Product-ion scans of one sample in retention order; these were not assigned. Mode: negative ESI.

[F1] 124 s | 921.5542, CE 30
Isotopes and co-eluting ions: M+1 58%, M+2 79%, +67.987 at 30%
921.5569	100.0
748.5143	12.2
748.5425	10.3
903.5404	5.6
903.5125	4.6
903.5615	4.6
861.5671	3.4

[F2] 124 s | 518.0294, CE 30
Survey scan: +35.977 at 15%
345.0198	100.0
436.2714	31.9
172.0061	26.2
157.9908	24.1
265.0633	19.1
455.3211	8.4

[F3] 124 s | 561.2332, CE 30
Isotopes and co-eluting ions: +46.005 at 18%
265.1810	100.0
381.2639	38.4
337.9218	36.1
325.1772	35.4
347.0069	27.5
172.0411	25.8
140.0195	17.4
253.0987	15.6
247.1708	15.4
61.9896	13.5
345.0543	9.1

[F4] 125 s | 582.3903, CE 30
508.3332	100.0
283.2565	70.1
481.3202	55.4
523.3237	31.2
305.2581	29.8
463.2968	29.4
59.0117	15.7
345.0257	12.7
347.0056	10.2
61.9895	7.5
481.3024	7.5
174.0001	7.2
172.0076	5.4
159.9873	3.5

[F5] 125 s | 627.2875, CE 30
627.2830	100.0
551.2116	10.6
146.9656	3.4
553.3166	3.3
198.9137	2.0
59.0129	0.5

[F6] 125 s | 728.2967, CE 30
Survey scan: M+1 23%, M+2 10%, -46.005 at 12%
555.2802	100.0

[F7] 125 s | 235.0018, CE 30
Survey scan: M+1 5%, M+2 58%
61.9885	100.0

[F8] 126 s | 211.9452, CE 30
188.0098	100.0
61.9887	82.5
172.9862	60.0
79.9558	12.2

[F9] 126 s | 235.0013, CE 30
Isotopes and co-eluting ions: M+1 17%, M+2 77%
61.9887	100.0

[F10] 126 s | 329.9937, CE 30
61.9885	100.0
157.1195	56.8
257.9247	48.6
172.0020	23.8

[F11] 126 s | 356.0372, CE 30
79.9594	100.0
103.0051	90.8
172.0039	88.0
61.9904	52.8
57.9772	51.1
59.0140	17.2

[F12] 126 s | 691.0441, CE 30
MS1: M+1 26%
345.0183	100.0
436.2943	24.8
345.0380	23.6
464.3226	11.0
172.0079	8.9
629.1531	8.5
61.9893	4.0
518.2681	3.9

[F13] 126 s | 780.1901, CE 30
607.1857	100.0
607.1581	95.6
531.1663	40.7
730.5709	19.1

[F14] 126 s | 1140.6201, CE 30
345.0226	100.0
1140.6031	60.6

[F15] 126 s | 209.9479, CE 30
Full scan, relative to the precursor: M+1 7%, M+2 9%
61.9871	100.0
157.9904	88.7
94.0310	31.3
79.9566	21.6
114.9338	21.6
42.0013	15.7
78.9614	14.3
81.9530	10.9

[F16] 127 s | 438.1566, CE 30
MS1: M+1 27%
265.1482	100.0
265.0337	8.2
79.9600	6.0
61.9920	5.3

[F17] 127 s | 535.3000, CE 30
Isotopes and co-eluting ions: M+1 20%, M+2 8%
307.2609	100.0
307.2852	9.8
219.1839	8.3

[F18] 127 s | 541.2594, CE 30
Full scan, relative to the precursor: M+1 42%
305.1741	100.0
253.0936	15.3
287.1653	8.2
75.0081	5.4
161.1313	4.3
135.1181	3.3

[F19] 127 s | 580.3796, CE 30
479.2971	100.0
172.0044	88.1
345.0197	49.9
479.3206	35.3
461.2977	34.6
59.0140	33.0
172.0163	28.2
305.1771	18.8
479.2811	17.7
61.9915	12.7
506.3130	12.1
175.0554	10.7
345.0385	10.0

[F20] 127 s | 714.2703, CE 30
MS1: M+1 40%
714.2720	100.0
187.9953	82.1
696.2070	39.5
190.0123	10.3
172.0029	9.8
80.9651	3.4

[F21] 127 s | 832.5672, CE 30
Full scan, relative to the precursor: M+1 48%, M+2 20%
832.5682	100.0
800.5519	13.0
758.5892	6.8
780.5945	6.6
744.4869	5.6
744.4499	4.6
782.6021	4.3
770.6150	4.2
800.5240	4.1
659.4980	2.6
780.5568	2.1
750.5156	1.9
464.3060	1.8
325.1986	1.5

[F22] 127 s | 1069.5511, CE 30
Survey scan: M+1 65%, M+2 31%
1069.5529	100.0
1066.1677	0.7

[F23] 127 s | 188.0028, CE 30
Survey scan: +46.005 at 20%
79.9573	100.0

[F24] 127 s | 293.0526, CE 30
236.1097	100.0
61.9901	61.5
166.0510	50.3
69.0350	21.6
59.0151	10.0

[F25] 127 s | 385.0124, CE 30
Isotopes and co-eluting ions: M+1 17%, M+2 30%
157.9890	100.0
354.9342	99.9
172.0077	59.6
188.0079	52.0
59.0145	34.9
102.9474	23.1
173.0074	19.9
159.0054	19.1
79.9578	16.9
190.0195	15.7
211.9892	11.0
99.0859	7.5

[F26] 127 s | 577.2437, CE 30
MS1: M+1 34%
339.0713	100.0
550.3185	95.6
299.0432	70.4
492.3436	33.5
299.0325	31.3
513.2406	27.3
436.2824	12.6
513.2174	10.3
253.0874	9.6

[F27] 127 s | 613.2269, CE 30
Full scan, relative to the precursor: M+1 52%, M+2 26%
613.2254	100.0
537.2024	13.0
555.2821	10.2
581.2110	5.3
581.1922	2.1
537.2257	1.5
526.1437	1.5
265.1354	1.4
535.5035	0.5

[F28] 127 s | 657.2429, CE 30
577.2404	100.0
140.0127	4.3

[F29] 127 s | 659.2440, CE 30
577.2444	100.0
657.4830	23.5
579.2432	14.5
621.2603	6.2
659.2393	5.3
578.2387	5.0
657.5247	4.8
657.4434	4.3
579.2717	4.0
577.4190	4.0
527.2403	3.8

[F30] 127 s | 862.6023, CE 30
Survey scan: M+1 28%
830.5883	100.0
752.5544	29.3
396.2664	15.9
399.2358	5.3
396.8532	5.3

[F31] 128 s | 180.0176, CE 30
79.9581	100.0
59.0183	36.8
61.9883	31.4
90.0138	30.3
133.0103	27.6

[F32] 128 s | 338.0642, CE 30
248.9813	100.0
172.0046	18.5
59.0129	8.1

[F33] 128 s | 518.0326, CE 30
345.0234	100.0
436.2834	93.7
172.0096	76.5
436.3012	56.2
438.1571	37.6

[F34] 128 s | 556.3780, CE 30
455.2971	100.0
279.2318	40.2
554.5165	23.9

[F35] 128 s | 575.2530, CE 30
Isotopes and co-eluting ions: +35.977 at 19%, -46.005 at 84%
556.2927	100.0
575.2614	50.8
575.2485	25.4
556.2626	8.3

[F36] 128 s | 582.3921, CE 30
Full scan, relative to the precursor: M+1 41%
481.3129	100.0
508.3310	66.2
283.2626	38.1
305.2517	21.3
523.3254	18.2
463.3114	13.5
59.0140	8.4
305.2350	5.1
175.0610	4.4
480.3254	3.7
463.2933	3.6

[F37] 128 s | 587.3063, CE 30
253.0926	100.0
255.2282	29.5
291.1928	25.2
283.2646	24.9
61.9907	20.4
349.2661	6.9
291.2091	6.3

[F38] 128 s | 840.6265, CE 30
766.5426	100.0
766.5764	50.0
780.5895	35.0
840.6237	17.5
303.2297	14.9
480.3146	6.6
780.5647	4.2

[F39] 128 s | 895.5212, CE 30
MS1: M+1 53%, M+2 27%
722.5132	100.0
821.5885	5.3
766.5685	4.1
303.2314	3.5
895.5134	3.3

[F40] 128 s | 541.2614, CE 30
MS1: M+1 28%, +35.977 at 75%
305.1754	100.0
253.0941	25.3
287.1539	7.7
243.1694	4.9

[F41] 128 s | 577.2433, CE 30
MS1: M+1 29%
577.2440	100.0
513.2449	60.4
299.0412	50.4
253.0929	21.2
462.2941	17.9
550.3064	15.6
339.0652	12.3
243.1703	10.4

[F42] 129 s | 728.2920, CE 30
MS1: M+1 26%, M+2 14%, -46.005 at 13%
555.2795	100.0
722.5056	4.4

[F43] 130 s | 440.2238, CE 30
61.9893	100.0
282.2524	26.8
282.2389	5.4
150.0582	3.9

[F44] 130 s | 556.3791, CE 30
455.2957	100.0
279.2263	14.7
59.0131	13.3
225.0053	11.5

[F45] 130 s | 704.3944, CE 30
556.2808	100.0
630.4065	58.1
630.4277	38.7
578.2352	18.5
641.4882	9.8

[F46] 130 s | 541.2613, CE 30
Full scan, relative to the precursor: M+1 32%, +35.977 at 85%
305.1713	100.0
253.0911	28.3
287.1585	8.3
293.0857	5.0
75.0078	4.7
541.2582	3.6

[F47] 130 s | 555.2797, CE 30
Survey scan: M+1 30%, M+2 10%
555.2827	100.0
225.0065	0.8

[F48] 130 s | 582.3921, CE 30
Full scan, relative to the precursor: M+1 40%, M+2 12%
481.3129	100.0
555.2809	42.3
508.3407	36.4
305.2430	15.4
283.2639	9.6
523.3322	9.2
463.2936	8.7
59.0165	7.9
305.2566	7.7
303.2238	4.5
508.3694	3.7
283.2723	3.7

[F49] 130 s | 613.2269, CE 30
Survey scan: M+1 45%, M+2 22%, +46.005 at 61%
613.2271	100.0
537.2111	11.0
581.2084	5.0
581.1767	1.8
555.2873	1.2
537.2455	1.1
555.2669	0.7

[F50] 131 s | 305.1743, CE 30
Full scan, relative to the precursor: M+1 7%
61.9920	100.0

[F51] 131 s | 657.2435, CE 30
577.2427	100.0
621.2720	3.8

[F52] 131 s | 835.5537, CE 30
657.4928	100.0
750.5338	50.4
761.5832	47.8
657.5105	47.2
577.2369	36.4
657.4609	30.5
747.5060	29.6
487.2975	28.7
785.5644	24.3
746.5003	23.7
486.2949	9.6

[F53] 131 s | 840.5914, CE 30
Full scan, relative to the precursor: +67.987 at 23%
766.5520	100.0
780.5928	61.8
780.5496	9.9
766.5980	8.4
790.5403	8.1
303.2318	7.3
779.5778	4.5
777.5339	3.6
778.5594	3.6

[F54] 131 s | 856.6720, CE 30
782.5933	100.0
794.6038	31.2
735.5299	22.9
736.5413	15.0
709.5160	7.0
781.5906	5.8
779.5707	5.2
735.5043	4.5
303.2310	3.2

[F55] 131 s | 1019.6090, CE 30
959.5574	100.0
959.5918	47.4
683.3368	43.3
782.6013	34.7
397.1312	28.0
675.3355	27.9
682.3479	27.0
657.3318	24.4
700.3619	17.5
301.2074	16.5
656.3304	15.9
945.6434	12.7
699.3555	10.9
61.9884	10.7

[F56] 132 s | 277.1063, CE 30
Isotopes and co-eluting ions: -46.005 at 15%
61.9895	100.0
173.0047	55.7
108.0356	29.3
230.9706	21.4

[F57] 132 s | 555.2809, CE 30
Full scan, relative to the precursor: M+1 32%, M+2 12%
555.2824	100.0
225.0063	0.9

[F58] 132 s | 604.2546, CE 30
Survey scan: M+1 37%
555.2792	100.0
61.9890	33.1
308.1925	7.7
289.1715	5.0
307.1847	3.1

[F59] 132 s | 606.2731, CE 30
61.9886	100.0
505.3222	18.2
606.2714	8.0
546.3425	3.8

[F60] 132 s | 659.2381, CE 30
577.2396	100.0
579.2424	16.2
579.2684	5.1
486.2239	3.0

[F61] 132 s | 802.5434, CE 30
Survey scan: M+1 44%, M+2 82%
752.5545	100.0
802.5433	27.2
728.5609	17.7
750.5471	6.3
784.5419	4.9
303.2269	3.9
720.4938	3.8

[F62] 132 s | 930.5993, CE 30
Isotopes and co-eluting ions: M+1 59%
856.5728	100.0
930.6038	23.5
327.2301	17.3
750.5435	10.4
811.5219	5.3

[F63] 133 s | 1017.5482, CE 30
957.5570	100.0
655.3383	38.1
681.3450	36.6
301.2169	22.9
699.3615	21.9
397.1281	20.3
275.2007	14.7
673.3335	12.3
379.1245	9.2

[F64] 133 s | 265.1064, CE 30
96.9613	100.0

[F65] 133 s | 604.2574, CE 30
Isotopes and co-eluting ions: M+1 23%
61.9880	100.0
530.3252	24.3
289.1821	22.5
254.1009	4.2

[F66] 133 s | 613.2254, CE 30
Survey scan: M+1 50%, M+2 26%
613.2272	100.0
537.2117	9.9
581.2084	4.8
540.2048	1.0
541.1883	0.8
522.1861	0.8
555.2722	0.7

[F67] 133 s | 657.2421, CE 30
577.2412	100.0
621.2582	3.3
657.2460	3.2
655.3953	3.1

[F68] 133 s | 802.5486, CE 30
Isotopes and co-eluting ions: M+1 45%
752.5571	100.0
802.5542	35.2
728.5602	14.8
750.5445	12.3
752.6196	10.2
784.5472	7.4
720.4905	6.1
736.5301	3.6
728.5138	3.6

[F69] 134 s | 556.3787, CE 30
455.2993	100.0
279.2296	27.3
59.0138	13.7
497.3096	7.5
225.0086	7.1

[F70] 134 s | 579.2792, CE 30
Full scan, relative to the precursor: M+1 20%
579.2839	100.0
556.2860	27.1
556.3143	5.6
519.2587	5.4
455.3104	3.1
243.1674	3.0
556.2547	2.3
225.0007	1.4
455.2865	1.0

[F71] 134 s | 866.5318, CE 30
792.5500	100.0
792.6160	8.7
745.4988	4.8
791.5382	4.7
806.5861	3.7
804.5458	3.6

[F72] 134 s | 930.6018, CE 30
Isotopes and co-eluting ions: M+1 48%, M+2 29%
856.5712	100.0
930.6066	14.9
327.2290	14.8
750.5363	6.0
811.5089	5.0

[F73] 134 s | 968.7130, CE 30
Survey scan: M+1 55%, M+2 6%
894.6823	100.0
968.7213	41.5
849.6116	21.6
409.3193	16.3
856.5421	15.1
856.5930	11.2
750.5578	6.1
906.7634	5.4
894.7729	5.4
201.0261	3.5

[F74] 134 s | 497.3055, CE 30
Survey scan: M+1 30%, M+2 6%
455.2977	100.0
279.2327	94.0
283.2778	18.9
479.2961	16.4

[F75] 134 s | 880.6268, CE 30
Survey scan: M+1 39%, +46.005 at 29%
806.6040	100.0
880.6341	16.3
818.6071	5.6
733.5225	4.0
805.5912	3.7
794.5656	3.5
820.5668	3.4

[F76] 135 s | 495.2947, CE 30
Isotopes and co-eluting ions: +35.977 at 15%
283.2648	100.0
453.2916	94.9
453.2692	63.2

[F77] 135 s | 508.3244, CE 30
283.2599	100.0
279.2300	19.9
255.2273	19.0

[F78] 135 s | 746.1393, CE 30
301.2158	100.0
327.2336	59.2
257.2343	11.2
462.2978	9.4
462.2740	5.6
460.2706	5.6
303.2197	4.6
303.2332	4.6
283.2501	4.4

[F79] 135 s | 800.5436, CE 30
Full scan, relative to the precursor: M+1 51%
750.5471	100.0
726.5365	82.5
750.4964	8.5
303.2289	4.3
777.5601	3.7
277.2177	3.3

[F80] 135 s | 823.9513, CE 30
750.5438	100.0
749.5285	3.8

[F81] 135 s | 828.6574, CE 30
754.5691	100.0
766.5732	14.8
707.4977	14.2
708.5089	9.6
778.5784	8.0
753.5571	4.9
303.2263	3.4

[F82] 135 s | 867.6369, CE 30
793.5546	100.0
792.5501	18.8
790.5314	13.3
746.4717	12.4
754.5583	11.9
793.5226	11.5
805.5453	11.2
766.5702	10.9
753.5443	6.5
747.4954	6.5
805.5867	5.6
61.9893	5.4
754.5872	4.9
828.5563	4.5

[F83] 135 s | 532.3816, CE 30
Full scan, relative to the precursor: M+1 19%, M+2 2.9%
431.2997	100.0
255.2401	24.8
473.3019	11.3
59.0145	9.4

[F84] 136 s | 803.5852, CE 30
753.5625	100.0
751.5408	6.7
721.4664	6.5
785.5414	4.8
729.5513	4.6
729.5791	4.6

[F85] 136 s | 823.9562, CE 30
750.5424	100.0

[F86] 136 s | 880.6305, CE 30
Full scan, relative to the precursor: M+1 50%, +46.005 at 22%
806.6045	100.0
880.6340	8.1

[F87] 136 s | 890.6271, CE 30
816.5558	100.0
780.5767	30.4
806.6212	26.0
709.4977	24.4
778.5792	17.7
750.5286	10.6
780.6064	7.9
327.2384	7.6
303.2314	6.1
830.5782	6.1
794.5648	4.0
780.6354	3.9
752.5573	3.9
816.5153	3.0

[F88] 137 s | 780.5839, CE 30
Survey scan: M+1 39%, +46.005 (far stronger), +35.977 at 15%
780.5842	100.0
778.5795	3.7
303.2275	3.4
331.2568	3.4
332.2578	0.8
494.3604	0.7
259.2345	0.6
778.0888	0.6
466.3279	0.5

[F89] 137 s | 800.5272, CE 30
750.5427	100.0
726.5391	95.5
750.6576	7.6
800.5297	7.4
738.5335	6.7
277.2246	6.4
679.4636	4.8
780.5768	4.7
279.2451	4.6
301.2137	4.3
303.2214	3.7

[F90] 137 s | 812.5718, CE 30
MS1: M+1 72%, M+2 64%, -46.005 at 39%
752.5641	100.0
812.5682	24.5
738.5114	21.9
752.5298	14.5
303.2295	5.3
723.5064	4.3
753.5252	4.0
749.5269	3.7
750.5384	3.7
751.5367	3.5

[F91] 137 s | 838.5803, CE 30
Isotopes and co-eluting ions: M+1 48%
764.5298	100.0
750.5479	33.4
778.5801	21.4
838.5698	12.1
824.5970	5.7

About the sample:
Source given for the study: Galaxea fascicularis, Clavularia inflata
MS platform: ABI Sciex 6600 TripleTOF
Preparation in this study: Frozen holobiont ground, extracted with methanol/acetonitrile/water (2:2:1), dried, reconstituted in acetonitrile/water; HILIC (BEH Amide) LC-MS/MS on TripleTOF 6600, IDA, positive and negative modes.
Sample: method: HILIC, negative mode; time: 72 h; material: whole coral holobiont; treatment: heat stress (33 °C)
Title: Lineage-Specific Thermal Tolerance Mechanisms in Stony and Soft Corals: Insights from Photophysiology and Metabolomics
